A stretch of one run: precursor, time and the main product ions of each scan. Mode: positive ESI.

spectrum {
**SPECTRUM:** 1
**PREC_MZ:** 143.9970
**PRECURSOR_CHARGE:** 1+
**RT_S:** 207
"MZ","INTENSITY"
"122.0194","76"
"121.9661","6"
"120.9812","4"
"120.0237","28"
"102.9704","15"
"97.0077","11"
"84.9599","100"
"79.0182","5"
"56.9654","3"
}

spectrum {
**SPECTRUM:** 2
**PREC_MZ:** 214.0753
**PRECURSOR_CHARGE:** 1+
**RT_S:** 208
"MZ","INTENSITY"
"214.0762","2"
"209.0700","43"
"204.9331","15"
"194.9495","7"
"191.0593","100"
"186.9240","3"
"176.9383","32"
"173.0486","15"
"158.9282","26"
"141.0006","3"
"120.9812","3"
"102.9703","7"
"96.0632","2"
"88.0758","2"
"84.9600","45"
"56.9654","4"
}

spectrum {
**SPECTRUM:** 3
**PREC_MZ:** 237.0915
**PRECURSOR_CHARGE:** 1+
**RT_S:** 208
"MZ","INTENSITY"
"232.0857","4"
"215.0390","3"
"214.0755","4"
"209.0701","40"
"191.0594","100"
"173.0485","10"
"141.9992","2"
"71.8873","2"
}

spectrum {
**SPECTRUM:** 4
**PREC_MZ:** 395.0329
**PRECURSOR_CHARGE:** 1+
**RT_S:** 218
"MZ","INTENSITY"
"390.0553","3"
"386.0510","3"
"385.0497","100"
"370.0248","5"
"368.0419","5"
"367.0387","90"
"355.0474","4"
"352.0154","5"
"349.0291","10"
"175.0183","2"
"169.9465","3"
"85.9170","2"
}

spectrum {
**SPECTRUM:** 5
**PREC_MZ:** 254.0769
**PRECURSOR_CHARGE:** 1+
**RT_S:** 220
"MZ","INTENSITY"
"254.0775","40"
"249.0708","2"
"232.0638","2"
"231.0613","100"
"213.0507","8"
"194.1175","2"
"187.0717","6"
"107.0859","3"
"105.0699","15"
"99.0035","7"
}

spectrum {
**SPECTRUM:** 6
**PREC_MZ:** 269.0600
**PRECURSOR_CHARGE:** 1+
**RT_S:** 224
"MZ","INTENSITY"
"264.0544","30"
"247.0471","4"
"246.0441","100"
"232.9964","2"
"228.0339","12"
"132.9804","2"
"56.9654","5"
}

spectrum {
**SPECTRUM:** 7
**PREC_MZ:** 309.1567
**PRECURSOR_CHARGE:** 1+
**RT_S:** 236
"MZ","INTENSITY"
"309.1573","100"
"290.2114","13"
"155.1068","7"
"79.0543","7"
}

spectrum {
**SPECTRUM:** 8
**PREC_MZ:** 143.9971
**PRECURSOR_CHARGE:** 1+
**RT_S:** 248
"MZ","INTENSITY"
"134.0127","3"
"122.0194","100"
"121.9664","9"
"120.9812","3"
"120.0238","26"
"116.0020","3"
"104.0089","3"
"102.9704","13"
"97.0078","12"
"88.0233","3"
"84.9599","83"
"79.0180","4"
"78.9973","4"
"56.9655","3"
}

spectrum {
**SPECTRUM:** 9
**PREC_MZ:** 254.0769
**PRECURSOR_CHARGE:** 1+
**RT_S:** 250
"MZ","INTENSITY"
"254.0770","100"
"243.0544","4"
"236.0664","23"
"232.0827","4"
"231.0612","64"
"227.0764","4"
"225.0448","5"
"156.1406","2"
"133.0649","67"
"122.0197","10"
"72.9294","3"
}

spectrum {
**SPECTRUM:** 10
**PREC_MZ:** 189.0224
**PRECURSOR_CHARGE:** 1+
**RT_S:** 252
"MZ","INTENSITY"
"180.0098","23"
"148.0878","7"
"82.0244","5"
"80.0819","5"
"56.9653","100"
}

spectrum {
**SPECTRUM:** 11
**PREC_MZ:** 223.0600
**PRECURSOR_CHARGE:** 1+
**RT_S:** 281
"MZ","INTENSITY"
"223.0638","100"
"199.9967","45"
"194.9924","22"
"176.9810","87"
"84.9598","81"
"65.0647","17"
}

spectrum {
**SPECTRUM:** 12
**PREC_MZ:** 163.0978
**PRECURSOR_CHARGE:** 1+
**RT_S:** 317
"MZ","INTENSITY"
"163.0984","16"
"154.9901","2"
"140.9729","10"
"140.0302","5"
"139.9820","2"
"133.9540","5"
"131.9746","37"
"121.9573","4"
"113.9640","100"
"105.0339","4"
"100.0245","4"
"90.9479","14"
"72.9376","27"
"71.9296","4"
}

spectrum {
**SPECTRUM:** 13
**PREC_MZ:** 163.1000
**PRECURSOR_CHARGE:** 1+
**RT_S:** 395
"MZ","INTENSITY"
"163.0981","30"
"131.9745","37"
"113.9639","100"
"105.0337","52"
"100.0246","4"
"90.9479","11"
"72.9375","27"
"71.9298","4"
}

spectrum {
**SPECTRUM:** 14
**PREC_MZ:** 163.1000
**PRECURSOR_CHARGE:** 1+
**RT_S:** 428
"MZ","INTENSITY"
"163.0982","39"
"154.9903","4"
"131.9746","42"
"113.9639","100"
"112.9670","4"
"105.0341","5"
"100.0246","5"
"90.9479","10"
"72.9376","28"
"71.9297","3"
}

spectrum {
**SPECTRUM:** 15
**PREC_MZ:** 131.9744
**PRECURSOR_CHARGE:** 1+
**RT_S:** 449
"MZ","INTENSITY"
"131.9746","9"
"121.9664","11"
"118.9677","2"
"117.9599","8"
"116.9722","8"
"115.9645","23"
"113.9639","23"
"108.9140","4"
"107.9510","3"
"98.0075","32"
"97.0096","52"
"90.9480","14"
"90.9035","68"
"89.9401","2"
"89.0022","52"
"88.0045","100"
"87.0043","8"
"78.9995","3"
"75.1000","2"
"72.9375","30"
"71.9297","3"
"62.9297","15"
}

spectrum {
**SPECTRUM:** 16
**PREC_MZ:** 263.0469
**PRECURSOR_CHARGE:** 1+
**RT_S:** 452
"MZ","INTENSITY"
"263.0471","100"
"183.0810","23"
"165.0704","18"
"84.9600","4"
"70.9999","3"
}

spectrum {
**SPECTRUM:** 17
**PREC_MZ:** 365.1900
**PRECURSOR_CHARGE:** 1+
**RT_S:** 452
"MZ","INTENSITY"
"337.1696","4"
"324.1623","7"
"320.1593","5"
"319.1572","78"
"302.1497","4"
"301.1461","100"
"299.1313","21"
"283.1351","5"
"281.1195","32"
"279.1043","17"
}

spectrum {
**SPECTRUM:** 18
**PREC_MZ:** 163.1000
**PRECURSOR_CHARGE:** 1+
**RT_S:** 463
"MZ","INTENSITY"
"163.0982","41"
"154.9906","4"
"136.0872","3"
"133.9539","3"
"131.9745","41"
"122.0717","3"
"113.9640","100"
"112.9668","4"
"90.9479","11"
"72.9375","27"
"71.9406","3"
"71.9298","3"
"55.9348","3"
}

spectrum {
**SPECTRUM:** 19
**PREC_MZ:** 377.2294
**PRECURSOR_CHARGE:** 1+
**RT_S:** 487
"MZ","INTENSITY"
"156.1386","52"
"100.0758","17"
"65.0590","3"
"57.0705","100"
}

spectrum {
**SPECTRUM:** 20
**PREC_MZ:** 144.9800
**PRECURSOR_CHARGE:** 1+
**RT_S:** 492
"MZ","INTENSITY"
"144.9824","5"
"121.9664","100"
"103.9557","11"
"62.9296","17"
}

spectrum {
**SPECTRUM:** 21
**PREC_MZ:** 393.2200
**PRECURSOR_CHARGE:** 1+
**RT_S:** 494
"MZ","INTENSITY"
"347.1883","27"
"337.0066","4"
"330.1818","14"
"329.1779","100"
"327.1617","20"
"311.1664","23"
"309.1513","25"
"307.1359","14"
"255.0796","4"
"194.2030","3"
"191.9363","4"
"142.9995","3"
"85.0873","4"
"52.9522","3"
}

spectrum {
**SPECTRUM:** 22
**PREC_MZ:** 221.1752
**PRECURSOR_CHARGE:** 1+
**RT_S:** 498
"MZ","INTENSITY"
"179.9850","7"
"174.9796","5"
"159.9531","5"
"156.9698","100"
"138.9591","42"
"131.9741","6"
"113.9639","9"
"94.0265","19"
"81.0189","26"
}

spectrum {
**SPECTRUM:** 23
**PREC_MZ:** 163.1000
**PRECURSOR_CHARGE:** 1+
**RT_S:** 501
"MZ","INTENSITY"
"163.0980","56"
"154.9903","3"
"133.9538","3"
"131.9745","39"
"125.9608","2"
"123.0791","3"
"122.0712","4"
"115.9428","2"
"113.9639","100"
"112.9670","5"
"108.9584","2"
"105.0337","4"
"90.9479","10"
"72.9375","29"
"71.9297","4"
"55.9350","3"
}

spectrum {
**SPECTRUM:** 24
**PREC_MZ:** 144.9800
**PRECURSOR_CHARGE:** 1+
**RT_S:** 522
"MZ","INTENSITY"
"144.9824","5"
"121.9664","100"
"103.9558","10"
"62.9296","19"
}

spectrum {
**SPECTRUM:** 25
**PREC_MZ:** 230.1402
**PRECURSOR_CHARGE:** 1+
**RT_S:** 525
"MZ","INTENSITY"
"230.1420","100"
"148.0870","17"
"52.9330","6"
}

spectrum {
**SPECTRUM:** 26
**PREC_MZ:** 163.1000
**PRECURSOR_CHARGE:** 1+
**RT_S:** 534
"MZ","INTENSITY"
"163.0981","91"
"154.9902","4"
"136.0872","3"
"133.9536","4"
"131.9745","42"
"123.0791","4"
"122.0715","8"
"113.9640","100"
"90.9480","12"
"72.9375","29"
"71.9297","4"
}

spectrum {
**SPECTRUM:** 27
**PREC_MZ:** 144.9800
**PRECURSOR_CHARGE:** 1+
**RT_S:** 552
"MZ","INTENSITY"
"144.9823","5"
"121.9664","100"
"103.9557","11"
"62.9296","17"
}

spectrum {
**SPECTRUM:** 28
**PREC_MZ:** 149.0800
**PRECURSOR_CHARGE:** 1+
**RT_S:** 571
"MZ","INTENSITY"
"149.0826","100"
"122.0714","4"
"121.0766","7"
"121.0285","5"
"109.0395","5"
"108.0558","6"
"107.0605","7"
"105.0331","5"
"80.0499","4"
"68.0498","7"
}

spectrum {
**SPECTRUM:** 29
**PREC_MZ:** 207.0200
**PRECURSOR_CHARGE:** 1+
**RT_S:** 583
"MZ","INTENSITY"
"184.0020","15"
"165.9916","7"
"165.1142","4"
"156.9913","5"
"133.9749","31"
"116.9722","4"
"115.9644","100"
}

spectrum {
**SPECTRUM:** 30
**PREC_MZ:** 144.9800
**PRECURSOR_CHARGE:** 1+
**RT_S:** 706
"MZ","INTENSITY"
"144.9823","5"
"121.9662","100"
"103.9557","13"
"62.9295","21"
}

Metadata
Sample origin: Homo sapiens
Acquired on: Q Exactive
Study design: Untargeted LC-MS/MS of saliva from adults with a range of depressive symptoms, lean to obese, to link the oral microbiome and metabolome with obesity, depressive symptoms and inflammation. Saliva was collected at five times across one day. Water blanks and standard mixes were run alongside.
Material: saliva
Time: waking
Extract: 80% methanol
Data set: SEED - Saliva Dataset
Keywords: saliva, human, SEED
